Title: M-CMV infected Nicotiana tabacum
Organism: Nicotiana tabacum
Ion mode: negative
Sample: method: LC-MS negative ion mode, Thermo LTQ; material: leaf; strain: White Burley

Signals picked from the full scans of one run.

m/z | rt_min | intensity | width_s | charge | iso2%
402.3 | 1.08 | 1.7e3 | 4 | - | -
359.1 | 1.08 | 1.6e3 | 2 | 1 | -
401.1 | 1.08 | 1.4e3 | 2 | - | -
215.1 | 1.08 | 1.3e3 | 3 | - | -
397.1 | 1.08 | 1.2e3 | 1 | - | -
417.1 | 1.08 | 9.8e2 | 3 | 1 | -
371.2 | 1.08 | 9.4e2 | 3 | 1 | -
447.1 | 1.08 | 9.2e2 | 2 | 1 | -
403.1 | 1.08 | 8.2e2 | 4 | - | -
671.3 | 1.08 | 7.2e2 | 2 | 1 | -
404.2 | 1.08 | 7.2e2 | 2 | - | -
202.1 | 1.08 | 4.8e3 | 2 | - | -
245.1 | 1.08 | 2.2e3 | 2 | - | -
206.0 | 1.08 | 2.1e3 | 2 | - | -
308.1 | 1.08 | 1.3e3 | 2 | - | -
268.1 | 1.08 | 1.2e3 | 3 | - | -
437.2 | 1.10 | 7.4e2 | 3 | - | -
373.2 | 1.11 | 2.6e3 | 2 | 1 | -
247.0 | 1.12 | 2.3e3 | 3 | - | -
297.2 | 1.12 | 1.3e3 | 4 | - | -
439.2 | 1.12 | 1.2e3 | 2 | 1 | -
989.1 | 1.13 | 1.6e3 | 3 | 1 | 24
503.2 | 1.13 | 1.6e3 | 2 | 1 | -
395.1 | 1.13 | 1.3e3 | 3 | 1 | -
267.1 | 1.14 | 2.7e3 | 4 | - | -
259.1 | 1.14 | 1.2e3 | 5 | - | -
257.1 | 1.15 | 1.5e3 | 2 | - | -
291.1 | 1.15 | 7.4e2 | 2 | - | -
365.0 | 1.17 | 5.4e3 | 2 | 1 | 12
173.1 | 1.17 | 4.4e3 | 2 | - | -
216.1 | 1.17 | 2.0e3 | 2 | - | -
313.0 | 1.17 | 1.8e3 | 2 | - | -
309.1 | 1.18 | 6.0e3 | 1 | 1 | -
188.1 | 1.18 | 4.0e3 | 5 | - | -
217.1 | 1.18 | 3.3e3 | 3 | - | -
172.1 | 1.18 | 2.9e3 | 2 | - | -
437.1 | 1.18 | 2.0e3 | 2 | 1 | -
302.1 | 1.18 | 1.7e3 | 2 | - | -
467.1 | 1.18 | 1.4e3 | 2 | - | -
514.1 | 1.18 | 1.1e3 | 1 | 1 | -
258.1 | 1.18 | 9.4e2 | 2 | - | -
303.1 | 1.18 | 9.2e2 | 2 | - | -
240.0 | 1.18 | 8.9e2 | 7 | - | -
295.0 | 1.18 | 8.5e2 | 3 | - | -
301.1 | 1.18 | 7.9e2 | 4 | - | -
237.8 | 1.18 | 1.8e3 | 2 | - | -
358.1 | 1.18 | 1.2e3 | 2 | - | -
196.1 | 1.18 | 8.8e2 | 10 | - | -
383.2 | 1.18 | 7.3e2 | 7 | - | -
398.0 | 1.18 | 7.0e2 | 1 | - | -
225.9 | 1.21 | 3.0e3 | 3 | - | -
189.1 | 1.21 | 9.2e2 | 13 | - | -
96.2 | 1.22 | 2.0e3 | 13 | - | -
329.1 | 1.24 | 1.4e3 | 5 | - | -
190.1 | 1.24 | 1.4e3 | 5 | - | -
610.2 | 1.25 | 1.2e3 | 6 | - | -
409.2 | 1.25 | 8.8e2 | 2 | 1 | -
90.3 | 1.26 | 3.0e3 | 6 | - | -
274.1 | 1.26 | 1.4e3 | 3 | 1 | -
236.2 | 1.26 | 1.3e3 | 4 | - | -
282.2 | 1.26 | 9.5e2 | 5 | - | -
258.2 | 1.26 | 7.3e2 | 5 | - | -
503.0 | 1.27 | 3.7e3 | 3 | 1 | 9
459.0 | 1.27 | 1.5e3 | 2 | 1 | -
216.1 | 1.27 | 7.2e2 | 2 | - | -
173.0 | 1.28 | 5.4e3 | 3 | 1 | -
373.2 | 1.28 | 8.6e2 | 4 | 1 | -
297.1 | 1.29 | 4.3e3 | 2 | 1 | -
108.1 | 1.29 | 1.4e3 | 3 | - | -
252.1 | 1.29 | 1.1e3 | 3 | - | -
229.1 | 1.29 | 8.1e2 | 6 | - | -
217.0 | 1.29 | 7.0e3 | 2 | - | -
208.0 | 1.29 | 5.5e3 | 3 | - | -
467.2 | 1.29 | 1.3e3 | 2 | 1 | -
270.1 | 1.30 | 1.0e3 | 3 | - | -
323.2 | 1.30 | 7.6e2 | 2 | - | -
300.2 | 1.31 | 1.5e3 | 3 | - | -
170.1 | 1.32 | 3.4e3 | 3 | - | -
142.1 | 1.32 | 1.6e3 | 6 | - | -
462.4 | 1.32 | 9.6e2 | 4 | - | -
361.1 | 1.33 | 3.1e3 | 2 | 1 | -
500.2 | 1.33 | 2.9e3 | 2 | 1 | -
247.1 | 1.33 | 2.3e3 | 3 | - | -
285.2 | 1.33 | 2.0e3 | 2 | - | -
188.0 | 1.33 | 1.9e3 | 3 | - | -
353.1 | 1.33 | 1.2e3 | 3 | - | -
611.1 | 1.33 | 1.0e3 | 3 | - | -
421.2 | 1.34 | 1.2e3 | 3 | - | -
314.2 | 1.34 | 8.9e2 | 2 | - | -
311.1 | 1.34 | 2.3e3 | 2 | 1 | -
160.2 | 1.34 | 1.2e3 | 5 | - | -
411.0 | 1.35 | 1.4e3 | 2 | 1 | -
345.2 | 1.35 | 8.1e2 | 2 | - | -
217.2 | 1.36 | 1.9e3 | 4 | - | -
337.1 | 1.36 | 1.2e3 | 2 | 1 | -
261.1 | 1.36 | 1.1e3 | 2 | - | -
299.1 | 1.36 | 8.0e2 | 3 | - | -
476.8 | 1.36 | 7.8e2 | 2 | - | -
360.3 | 1.36 | 7.4e2 | 4 | - | -
305.0 | 1.37 | 4.7e3 | 2 | - | -
